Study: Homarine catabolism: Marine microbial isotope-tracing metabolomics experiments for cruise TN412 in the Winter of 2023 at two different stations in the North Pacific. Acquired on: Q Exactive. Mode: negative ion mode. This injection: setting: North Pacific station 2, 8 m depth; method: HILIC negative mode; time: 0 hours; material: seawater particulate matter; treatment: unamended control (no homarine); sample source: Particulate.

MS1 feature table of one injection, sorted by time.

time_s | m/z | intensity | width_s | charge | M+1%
247 | 108.032 | 5.8e4 | 25 | - | -
247 | 223.073 | 5.0e4 | 20 | - | -
247 | 149.071 | 4.4e4 | 22 | - | -
248 | 99.055 | 6.1e4 | 38 | - | -
248 | 137.071 | 6.0e4 | 43 | - | -
249 | 87.008 | 7.0e4 | 17 | - | -
249 | 300.979 | 6.4e4 | 9 | - | -
249 | 129.091 | 6.1e4 | 60 | - | -
249 | 293.176 | 5.3e4 | 25 | - | -
249 | 312.915 | 4.9e4 | 40 | - | -
249 | 314.900 | 4.5e4 | 5 | - | -
249 | 151.070 | 4.3e4 | 23 | - | -
250 | 249.977 | 3.8e5 | 491 | - | -
250 | 76.987 | 1.8e5 | 26 | - | -
250 | 149.082 | 7.6e4 | 26 | - | -
250 | 61.027 | 6.8e4 | 6 | - | -
250 | 68.024 | 6.7e4 | 12 | - | -
250 | 164.065 | 6.1e4 | 19 | - | -
250 | 66.017 | 5.8e4 | 12 | - | -
250 | 159.030 | 4.9e4 | 24 | - | -
251 | 82.048 | 4.2e4 | 8 | - | -
252 | 164.057 | 6.0e4 | 38 | - | -
252 | 129.055 | 4.8e4 | 28 | - | -
252 | 101.980 | 4.5e4 | 52 | - | -
254 | 184.007 | 5.5e4 | 9 | - | -
255 | 295.907 | 4.9e4 | 11 | - | -
255 | 199.170 | 4.2e4 | 30 | - | -
256 | 186.113 | 8.9e4 | 17 | - | -
257 | 191.057 | 6.7e4 | 36 | - | -
257 | 242.105 | 4.4e4 | 12 | - | -
258 | 107.060 | 5.0e4 | 17 | - | -
258 | 239.140 | 5.3e4 | 39 | - | -
259 | 212.133 | 4.3e4 | 8 | - | -
260 | 137.035 | 3.7e5 | 14 | - | -
260 | 61.027 | 6.9e4 | 12 | - | -
261 | 112.050 | 4.8e4 | 15 | - | -
262 | 179.057 | 8.4e4 | 5 | - | -
262 | 151.051 | 7.7e4 | 8 | - | -
262 | 205.073 | 6.5e4 | 7 | - | -
262 | 164.065 | 6.4e4 | 13 | - | -
262 | 241.084 | 6.4e4 | 24 | - | -
262 | 134.054 | 6.1e4 | 7 | - | -
262 | 151.070 | 5.6e4 | 5 | - | -
262 | 115.050 | 5.4e4 | 40 | - | -
262 | 252.101 | 5.1e4 | 6 | - | -
262 | 170.047 | 4.6e4 | 8 | - | -
262 | 149.054 | 4.3e4 | 18 | - | -
263 | 824.725 | 1.1e5 | 19 | - | -
263 | 131.060 | 4.5e4 | 6 | - | -
265 | 119.043 | 4.6e4 | 6 | - | -
267 | 110.975 | 1.9e5 | 12 | - | -
267 | 61.027 | 7.2e4 | 17 | - | -
268 | 114.935 | 8.7e4 | 9 | - | -
268 | 61.036 | 4.9e4 | 8 | - | -
269 | 665.780 | 1.1e5 | 16 | - | -
270 | 213.074 | 1.6e5 | 12 | - | -
270 | 579.811 | 9.4e4 | 18 | - | -
270 | 63.999 | 8.4e4 | 248 | - | -
270 | 738.758 | 4.5e4 | 8 | - | -
271 | 337.906 | 5.2e4 | 15 | - | -
272 | 84.950 | 1.8e5 | 11 | - | -
273 | 215.009 | 5.4e4 | 8 | - | -
274 | 82.953 | 4.7e5 | 11 | - | -
275 | 206.046 | 9.5e4 | 109 | - | -
276 | 76.987 | 3.0e5 | 6 | - | -
277 | 84.019 | 1.3e5 | 12 | - | -
277 | 178.062 | 5.6e4 | 27 | - | -
277 | 135.038 | 5.4e4 | 9 | - | -
277 | 207.088 | 4.7e4 | 9 | - | -
277 | 229.084 | 4.7e4 | 12 | - | -
277 | 165.041 | 4.6e4 | 4 | - | -
277 | 99.055 | 4.5e4 | 11 | - | -
277 | 180.077 | 4.4e4 | 13 | - | -
277 | 61.005 | 4.4e4 | 7 | - | -
277 | 97.003 | 4.3e4 | 14 | - | -
277 | 179.093 | 4.3e4 | 10 | - | -
278 | 134.046 | 5.1e4 | 13 | - | -
279 | 61.017 | 3.6e5 | 6 | - | -
279 | 295.907 | 4.5e4 | 8 | - | -
280 | 179.057 | 6.4e4 | 10 | - | -
280 | 80.024 | 4.6e4 | 9 | - | -
280 | 111.055 | 5.0e5 | 13 | 1 | 8
280 | 95.024 | 4.7e5 | 12 | - | -
280 | 138.066 | 3.6e5 | 13 | - | -
280 | 107.024 | 3.5e5 | 13 | - | -
280 | 108.056 | 3.5e5 | 12 | - | -
280 | 135.067 | 2.8e5 | 13 | - | -
280 | 134.071 | 2.6e5 | 14 | - | -
280 | 61.017 | 2.6e5 | 7 | - | -
280 | 67.029 | 2.5e5 | 12 | - | -
280 | 108.019 | 2.2e5 | 12 | - | -
280 | 99.019 | 2.1e5 | 14 | - | -
280 | 69.008 | 2.0e5 | 13 | - | -
280 | 111.019 | 1.8e5 | 13 | - | -
280 | 107.037 | 1.6e5 | 7 | - | -
280 | 98.035 | 1.5e5 | 9 | - | -
280 | 146.035 | 1.4e5 | 11 | - | -
280 | 160.062 | 1.3e5 | 15 | - | -
280 | 152.046 | 1.3e5 | 16 | - | -
280 | 114.019 | 1.3e5 | 14 | - | -
280 | 138.030 | 1.2e5 | 6 | - | -
280 | 79.029 | 1.1e5 | 13 | - | -
280 | 151.062 | 1.0e5 | 12 | - | -
280 | 150.030 | 9.3e4 | 13 | - | -
280 | 139.050 | 9.3e4 | 11 | - | -
280 | 123.019 | 8.5e4 | 11 | - | -
280 | 166.062 | 8.1e4 | 28 | - | -
280 | 85.040 | 7.9e4 | 11 | - | -
280 | 115.050 | 7.5e4 | 16 | - | -
280 | 146.046 | 5.8e4 | 14 | - | -
280 | 139.062 | 5.6e4 | 11 | - | -
280 | 96.044 | 5.4e4 | 25 | - | -
280 | 64.005 | 4.9e4 | 9 | - | -
280 | 191.057 | 4.9e4 | 13 | - | -
280 | 132.019 | 4.7e4 | 11 | - | -
281 | 124.051 | 4.5e5 | 6 | - | -
281 | 144.056 | 3.2e5 | 17 | - | -
281 | 116.024 | 2.5e5 | 7 | - | -
281 | 149.046 | 2.5e5 | 13 | - | -
281 | 97.040 | 2.4e5 | 13 | - | -
281 | 121.040 | 2.4e5 | 10 | - | -
281 | 198.078 | 2.2e5 | 12 | - | -
281 | 93.008 | 2.1e5 | 14 | - | -
281 | 189.078 | 2.1e5 | 7 | - | -
281 | 162.078 | 2.0e5 | 13 | - | -
281 | 174.078 | 1.7e5 | 7 | - | -
281 | 216.089 | 1.4e5 | 12 | - | -
281 | 202.073 | 1.4e5 | 13 | - | -
281 | 225.089 | 1.3e5 | 7 | - | -
281 | 213.089 | 1.3e5 | 23 | - | -
281 | 184.062 | 1.2e5 | 10 | - | -
281 | 173.046 | 1.2e5 | 7 | - | -
281 | 135.030 | 1.1e5 | 6 | - | -
281 | 103.039 | 1.1e5 | 33 | - | -
281 | 201.078 | 1.0e5 | 20 | - | -
281 | 140.046 | 1.0e5 | 10 | - | -
281 | 203.093 | 1.0e5 | 13 | - | -
281 | 237.089 | 8.5e4 | 10 | - | -
281 | 176.057 | 7.7e4 | 12 | - | -
281 | 255.100 | 6.6e4 | 7 | - | -
281 | 241.084 | 5.7e4 | 9 | - | -
281 | 193.073 | 5.3e4 | 10 | - | -
281 | 152.082 | 5.3e4 | 6 | - | -
281 | 64.018 | 5.2e4 | 5 | - | -
282 | 90.009 | 4.4e5 | 6 | - | -
282 | 173.083 | 3.0e5 | 13 | - | -
282 | 172.062 | 2.7e5 | 11 | - | -
282 | 133.040 | 1.8e5 | 6 | - | -
282 | 123.067 | 1.4e5 | 6 | - | -
282 | 183.067 | 1.3e5 | 15 | - | -
282 | 156.056 | 1.3e5 | 7 | - | -
282 | 115.029 | 1.1e5 | 8 | - | -
282 | 104.024 | 1.0e5 | 13 | - | -
282 | 122.024 | 9.0e4 | 15 | - | -
282 | 176.093 | 8.8e4 | 6 | - | -
282 | 199.073 | 8.4e4 | 8 | - | -
282 | 169.051 | 8.3e4 | 5 | - | -
282 | 137.046 | 7.4e4 | 8 | - | -
282 | 146.054 | 7.2e4 | 10 | - | -
282 | 239.105 | 7.2e4 | 23 | - | -
282 | 226.073 | 5.2e4 | 9 | - | -
282 | 253.121 | 4.7e4 | 9 | - | -
283 | 66.009 | 5.0e5 | 13 | - | -
283 | 96.056 | 3.6e5 | 13 | - | -
283 | 86.024 | 3.4e5 | 57 | - | -
283 | 190.073 | 1.7e5 | 6 | - | -
283 | 74.024 | 1.6e5 | 14 | - | -
283 | 158.046 | 1.5e5 | 7 | - | -
283 | 165.077 | 1.4e5 | 13 | - | -
283 | 185.083 | 1.3e5 | 7 | - | -
283 | 148.062 | 1.3e5 | 13 | - | -
283 | 164.082 | 1.3e5 | 6 | - | -
283 | 142.040 | 1.2e5 | 8 | - | -
283 | 122.071 | 1.1e5 | 7 | - | -
283 | 94.040 | 1.0e5 | 9 | - | -
283 | 196.062 | 1.0e5 | 6 | - | -
283 | 95.060 | 9.8e4 | 22 | - | -
283 | 227.105 | 7.4e4 | 8 | - | -
283 | 114.935 | 7.0e4 | 18 | - | -
283 | 112.051 | 6.6e4 | 5 | - | -
283 | 170.047 | 6.1e4 | 13 | - | -
283 | 112.039 | 5.8e4 | 80 | - | -
283 | 119.048 | 5.4e4 | 13 | - | -
283 | 224.094 | 5.1e4 | 17 | - | -
283 | 149.054 | 4.5e4 | 8 | - | -
284 | 213.074 | 1.7e5 | 6 | - | -
284 | 188.094 | 1.5e5 | 6 | - | -
284 | 155.035 | 1.1e5 | 9 | - | -
284 | 230.105 | 8.3e4 | 14 | - | -
284 | 131.060 | 7.8e4 | 6 | - | -
284 | 73.016 | 7.6e4 | 17 | - | -
284 | 147.056 | 7.6e4 | 15 | - | -
284 | 201.089 | 7.5e4 | 22 | - | -
284 | 137.071 | 7.2e4 | 14 | - | -
284 | 187.073 | 6.4e4 | 21 | - | -
284 | 187.098 | 6.1e4 | 13 | - | -
284 | 215.105 | 5.1e4 | 9 | - | -
284 | 68.024 | 5.1e4 | 16 | - | -
284 | 197.083 | 5.1e4 | 12 | - | -
284 | 251.105 | 5.0e4 | 13 | - | -
284 | 126.066 | 4.6e4 | 14 | - | -
285 | 155.001 | 1.1e5 | 16 | - | -
285 | 685.776 | 7.1e4 | 21 | - | -
285 | 61.027 | 6.6e4 | 5 | - | -
285 | 312.915 | 4.6e4 | 7 | - | -
287 | 146.024 | 5.4e4 | 11 | - | -
288 | 61.027 | 6.4e4 | 8 | - | -
289 | 212.132 | 4.5e4 | 76 | - | -
291 | 171.138 | 4.4e4 | 12 | - | -
291 | 214.081 | 1.6e5 | 117 | - | -
291 | 87.008 | 1.5e5 | 30 | - | -
291 | 238.128 | 5.0e4 | 21 | - | -
292 | 134.046 | 4.2e5 | 7 | - | -
292 | 239.140 | 5.6e4 | 20 | - | -
292 | 738.759 | 4.4e4 | 11 | - | -
292 | 193.073 | 4.4e4 | 7 | - | -
294 | 189.942 | 5.7e4 | 37 | - | -
294 | 148.112 | 4.8e4 | 50 | - | -
294 | 473.283 | 4.8e4 | 44 | - | -
294 | 122.054 | 4.4e4 | 13 | - | -
294 | 191.057 | 4.3e4 | 8 | - | -
296 | 146.024 | 4.4e4 | 14 | - | -
297 | 293.176 | 5.3e4 | 78 | - | -
298 | 139.006 | 8.9e4 | 26 | - | -
302 | 87.044 | 2.8e5 | 286 | - | -
302 | 61.036 | 7.3e4 | 31 | - | -
302 | 91.021 | 1.8e5 | 170 | - | -
302 | 114.935 | 7.3e4 | 20 | - | -
304 | 213.074 | 1.5e5 | 6 | - | -
304 | 115.039 | 1.3e5 | 28 | - | -
304 | 89.023 | 4.6e4 | 45 | - | -
306 | 235.121 | 9.6e4 | 39 | - | -
308 | 61.027 | 7.0e4 | 19 | - | -
308 | 266.090 | 6.7e4 | 22 | - | -
308 | 108.044 | 4.3e4 | 8 | - | -
309 | 83.035 | 5.2e4 | 13 | - | -
309 | 129.091 | 5.1e4 | 26 | - | -
309 | 197.083 | 4.5e4 | 6 | - | -
309 | 184.007 | 4.4e4 | 54 | - | -
311 | 125.035 | 1.5e5 | 10 | - | -
311 | 685.776 | 6.7e4 | 28 | - | -
311 | 85.040 | 5.0e4 | 22 | - | -
312 | 135.067 | 5.0e5 | 4 | - | -
312 | 90.009 | 4.8e5 | 5 | - | -
312 | 175.062 | 4.2e5 | 5 | - | -
312 | 177.078 | 4.1e5 | 5 | - | -
312 | 108.056 | 3.6e5 | 9 | - | -
312 | 134.071 | 3.4e5 | 8 | - | -
312 | 138.066 | 3.3e5 | 9 | - | -
312 | 173.083 | 3.3e5 | 10 | - | -
312 | 97.040 | 3.2e5 | 11 | - | -
312 | 146.071 | 3.2e5 | 8 | - | -
312 | 202.073 | 3.0e5 | 4 | - | -
312 | 172.062 | 2.9e5 | 8 | - | -
312 | 189.078 | 2.9e5 | 10 | - | -
312 | 108.019 | 2.8e5 | 7 | - | -
312 | 135.055 | 2.7e5 | 4 | - | -
312 | 160.062 | 2.6e5 | 4 | - | -
312 | 225.089 | 2.5e5 | 4 | - | -
312 | 133.040 | 2.4e5 | 4 | - | -
312 | 200.094 | 2.4e5 | 4 | - | -
312 | 76.987 | 2.4e5 | 10 | - | -
312 | 187.062 | 2.3e5 | 4 | - | -
312 | 160.051 | 2.2e5 | 4 | - | -
312 | 161.046 | 2.1e5 | 5 | - | -
312 | 119.024 | 1.9e5 | 5 | - | -
312 | 191.093 | 1.9e5 | 4 | - | -
312 | 185.083 | 1.8e5 | 5 | - | -
312 | 213.089 | 1.8e5 | 13 | - | -
312 | 165.077 | 1.7e5 | 9 | - | -
312 | 204.089 | 1.7e5 | 4 | - | -
312 | 164.082 | 1.7e5 | 5 | - | -
312 | 151.062 | 1.7e5 | 5 | - | -
312 | 173.046 | 1.6e5 | 10 | - | -
312 | 216.089 | 1.6e5 | 5 | - | -
312 | 179.057 | 1.6e5 | 5 | - | -
312 | 104.024 | 1.5e5 | 6 | - | -
312 | 188.094 | 1.5e5 | 5 | - | -
312 | 148.062 | 1.5e5 | 5 | - | -
312 | 146.035 | 1.4e5 | 5 | - | -
312 | 166.062 | 1.4e5 | 8 | - | -
312 | 178.062 | 1.4e5 | 3 | - | -
312 | 84.019 | 1.4e5 | 4 | - | -
312 | 210.078 | 1.4e5 | 5 | - | -
312 | 158.072 | 1.4e5 | 5 | - | -
312 | 122.071 | 1.3e5 | 5 | - | -
312 | 117.020 | 1.3e5 | 10 | - | -
312 | 201.078 | 1.3e5 | 5 | - | -
312 | 174.067 | 1.3e5 | 5 | - | -
312 | 152.046 | 1.2e5 | 6 | - | -
312 | 176.082 | 1.2e5 | 4 | - | -
312 | 228.089 | 1.2e5 | 5 | - | -
312 | 243.100 | 1.2e5 | 5 | - | -
312 | 94.004 | 1.2e5 | 5 | - | -
312 | 149.082 | 1.2e5 | 4 | - | -
312 | 113.035 | 1.2e5 | 6 | - | -
312 | 140.046 | 1.1e5 | 5 | - | -
312 | 139.050 | 1.1e5 | 6 | - | -
312 | 211.074 | 1.1e5 | 3 | - | -
312 | 119.048 | 1.1e5 | 3 | - | -
312 | 143.035 | 1.1e5 | 5 | - | -
312 | 110.043 | 1.1e5 | 10 | - | -
312 | 187.073 | 1.1e5 | 4 | - | -
312 | 193.073 | 1.0e5 | 6 | - | -
312 | 135.030 | 1.0e5 | 5 | - | -
312 | 137.046 | 1.0e5 | 4 | - | -
312 | 188.057 | 1.0e5 | 5 | - | -
312 | 200.057 | 1.0e5 | 7 | - | -
312 | 119.035 | 1.0e5 | 4 | - | -
312 | 218.105 | 1.0e5 | 3 | - | -
312 | 109.051 | 1.0e5 | 9 | - | -
312 | 112.040 | 1.0e5 | 4 | - | -
312 | 127.050 | 9.9e4 | 10 | - | -
312 | 117.045 | 9.5e4 | 5 | - | -
312 | 176.057 | 9.5e4 | 5 | - | -
312 | 99.055 | 9.0e4 | 5 | - | -
312 | 237.089 | 8.9e4 | 6 | - | -
312 | 242.105 | 8.8e4 | 5 | - | -
312 | 61.027 | 8.5e4 | 9 | - | -
312 | 191.057 | 8.4e4 | 4 | - | -
312 | 72.992 | 8.3e4 | 17 | - | -
312 | 201.089 | 8.2e4 | 11 | - | -
312 | 151.050 | 8.0e4 | 7 | - | -
312 | 230.105 | 7.9e4 | 7 | - | -
312 | 150.030 | 7.9e4 | 9 | - | -
312 | 176.046 | 7.7e4 | 5 | - | -
312 | 164.046 | 7.5e4 | 16 | - | -
312 | 170.047 | 7.3e4 | 4 | - | -
312 | 207.088 | 7.1e4 | 7 | - | -
312 | 125.071 | 7.1e4 | 6 | - | -
312 | 164.065 | 7.0e4 | 7 | - | -
312 | 110.024 | 6.4e4 | 8 | - | -
312 | 146.046 | 6.3e4 | 9 | - | -
312 | 199.062 | 6.2e4 | 11 | - | -
312 | 176.093 | 6.2e4 | 7 | - | -
312 | 139.062 | 6.1e4 | 8 | - | -
312 | 251.105 | 6.0e4 | 6 | - | -
312 | 108.032 | 6.0e4 | 9 | - | -
312 | 96.044 | 5.9e4 | 6 | - | -
312 | 141.066 | 5.7e4 | 6 | - | -
312 | 138.019 | 5.6e4 | 92 | - | -
312 | 126.030 | 5.2e4 | 7 | - | -
312 | 154.061 | 5.1e4 | 8 | - | -
312 | 93.019 | 5.1e4 | 6 | - | -
312 | 189.089 | 5.0e4 | 8 | - | -
312 | 205.073 | 4.8e4 | 5 | - | -
312 | 159.031 | 4.8e4 | 6 | - | -
313 | 114.935 | 6.2e4 | 5 | - | -
313 | 288.072 | 4.5e4 | 15 | - | -
315 | 212.018 | 4.6e4 | 81 | - | -
315 | 283.637 | 4.4e4 | 228 | - | -
316 | 74.990 | 8.3e4 | 16 | - | -
316 | 73.016 | 5.0e4 | 6 | - | -
316 | 213.012 | 4.7e4 | 5 | - | -
317 | 114.935 | 5.2e4 | 5 | - | -
320 | 93.000 | 3.5e5 | 13 | - | -
320 | 61.027 | 7.7e4 | 35 | - | -
320 | 738.759 | 5.3e4 | 10 | - | -
320 | 401.871 | 4.4e4 | 12 | - | -
321 | 665.780 | 6.2e4 | 21 | - | -
323 | 213.074 | 1.5e5 | 11 | - | -
323 | 139.050 | 5.5e4 | 6 | - | -
323 | 178.026 | 4.8e4 | 12 | - | -
324 | 579.812 | 6.3e4 | 25 | - | -
324 | 176.082 | 4.6e4 | 16 | - | -
324 | 146.024 | 4.5e4 | 22 | - | -
324 | 61.017 | 3.5e5 | 8 | - | -
324 | 211.912 | 6.1e4 | 12 | - | -
324 | 215.009 | 5.0e4 | 68 | - | -
324 | 77.968 | 4.4e4 | 9 | - | -
324 | 212.236 | 4.4e4 | 5 | - | -
325 | 76.969 | 3.4e5 | 120 | - | -
325 | 142.040 | 4.4e4 | 6 | - | -
327 | 135.970 | 6.9e4 | 88 | - | -
327 | 207.066 | 6.5e4 | 24 | - | -
327 | 100.003 | 4.7e4 | 25 | - | -
328 | 187.073 | 6.0e4 | 12 | - | -
328 | 211.074 | 5.1e4 | 15 | - | -
329 | 685.776 | 5.5e4 | 4 | - | -
329 | 125.071 | 5.1e4 | 11 | - | -
332 | 632.793 | 6.3e4 | 7 | - | -
332 | 117.020 | 5.2e4 | 6 | - | -
333 | 90.009 | 2.4e5 | 5 | - | -
333 | 144.056 | 1.9e5 | 5 | - | -
333 | 119.024 | 9.0e4 | 5 | - | -
333 | 211.912 | 4.9e4 | 6 | - | -
333 | 149.082 | 4.4e4 | 17 | - | -
334 | 473.283 | 5.3e4 | 30 | - | -
336 | 61.998 | 9.2e4 | 5 | - | -
339 | 101.980 | 7.7e4 | 21 | - | -
339 | 272.019 | 7.3e4 | 4 | - | -
339 | 199.170 | 5.3e4 | 44 | - | -
340 | 76.969 | 3.5e5 | 32 | - | -
340 | 125.071 | 6.9e4 | 8 | - | -
340 | 115.029 | 5.6e4 | 8 | - | -
340 | 199.073 | 5.1e4 | 27 | - | -
340 | 176.082 | 4.6e4 | 6 | - | -
340 | 72.992 | 4.5e4 | 7 | - | -
342 | 134.059 | 4.5e4 | 9 | - | -
343 | 337.906 | 5.9e4 | 71 | - | -
